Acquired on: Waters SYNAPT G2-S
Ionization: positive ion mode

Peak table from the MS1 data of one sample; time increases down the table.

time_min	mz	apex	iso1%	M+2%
8.26	331.210	7.5e3	17	4
8.26	229.137	2.2e3	-	-
8.26	137.981	9.4e2	-	-
8.27	347.182	8.0e2	-	-
8.29	179.101	6.6e2	-	-
8.32	329.194	1.6e3	-	-
8.36	171.144	9.5e2	-	-
8.38	161.090	1.6e3	-	-
8.41	118.058	6.5e2	-	-
8.41	233.075	1.2e4	13	2
8.41	149.053	5.0e3	14	-
8.42	105.026	1.2e3	-	-
8.47	211.059	7.0e2	-	-
8.50	98.954	9.3e2	-	-
8.54	372.173	1.9e3	-	-
8.54	613.400	1.6e3	-	-
8.54	963.612	1.0e3	-	-
8.54	289.883	7.5e2	-	-
8.56	288.217	1.7e6	-	-
8.56	289.220	8.1e5	12	1
8.56	229.140	1.3e5	9	1
8.56	85.021	6.0e4	4	1
8.56	575.442	3.9e4	29	6
8.56	884.655	2.2e4	41	10
8.56	288.965	1.6e4	-	-
8.56	288.895	1.4e4	-	-
8.56	597.426	1.2e4	33	9
8.56	288.614	1.0e4	-	-
8.56	1171.886	9.3e3	62	20
8.56	127.105	8.2e3	8	-
8.56	144.095	5.3e3	-	-
8.56	288.808	5.1e3	-	-
8.56	289.453	5.0e3	-	-
8.56	288.827	4.8e3	-	-
8.56	862.671	3.2e3	44	-
8.56	738.031	2.9e3	84	-
8.56	302.232	2.8e3	13	-
8.56	946.631	2.7e3	57	-
8.56	60.073	2.5e3	-	-
8.56	288.780	2.4e3	7	-
8.56	594.416	2.2e3	66	-
8.56	450.803	2.0e3	43	-
8.56	288.669	1.8e3	-	-
8.56	307.190	1.7e3	-	-
8.56	602.404	1.6e3	68	-
8.56	964.606	1.4e3	41	25
8.56	1007.604	1.3e3	-	-
8.56	900.632	1.2e3	40	-
8.56	289.757	1.1e3	-	-
8.56	289.669	9.5e2	-	-
8.56	109.094	8.6e2	-	-
8.56	675.374	8.3e2	63	89
8.56	720.373	8.0e2	34	-
8.56	868.678	7.6e2	-	-
8.56	388.145	7.5e2	-	-
8.58	288.687	3.2e3	-	-
8.58	288.762	2.9e3	39	-
8.58	289.592	9.8e2	-	-
8.58	624.901	8.9e2	74	-
8.58	692.376	7.4e2	25	-
8.59	288.310	1.4e4	5	-
8.59	288.734	9.6e2	-	-
8.59	288.708	9.4e2	-	-
8.59	288.662	9.1e2	-	-
8.59	288.792	7.5e2	-	-
8.59	288.599	7.1e2	-	-
8.59	288.580	6.8e2	-	-
8.60	288.330	2.8e4	-	-
8.60	288.802	8.8e2	-	-
8.60	419.166	6.7e2	-	-
8.60	310.199	6.9e3	-	-
8.60	251.123	6.2e3	15	2
8.60	665.418	1.5e3	30	-
8.60	288.881	1.3e3	-	-
8.60	288.863	7.7e2	-	-
8.61	288.695	6.5e2	-	-
8.62	658.370	1.3e3	51	25
8.62	311.202	1.5e3	-	-
8.63	232.986	2.3e3	7	70
8.63	288.242	2.1e3	-	-
8.63	170.991	9.1e2	-	-
8.66	326.174	1.1e3	-	-
8.67	273.165	7.5e2	-	-
8.67	267.097	7.2e2	-	-
8.67	301.076	6.6e2	-	-
8.71	252.022	9.6e2	-	-
8.77	389.255	1.4e3	-	-
8.80	315.178	8.7e3	18	-
8.80	331.153	7.5e2	21	-
8.83	113.956	1.3e3	-	-
8.96	280.095	1.6e3	-	-
8.98	96.953	2.4e3	-	-
8.98	137.981	9.6e2	-	-
8.99	76.998	6.8e2	-	-
9.00	137.035	3.7e3	-	-
9.00	173.159	8.9e2	-	-
9.01	313.162	2.3e3	17	-
9.05	266.170	8.6e2	-	-
9.06	226.176	1.1e3	-	-
9.10	239.086	8.2e2	-	-
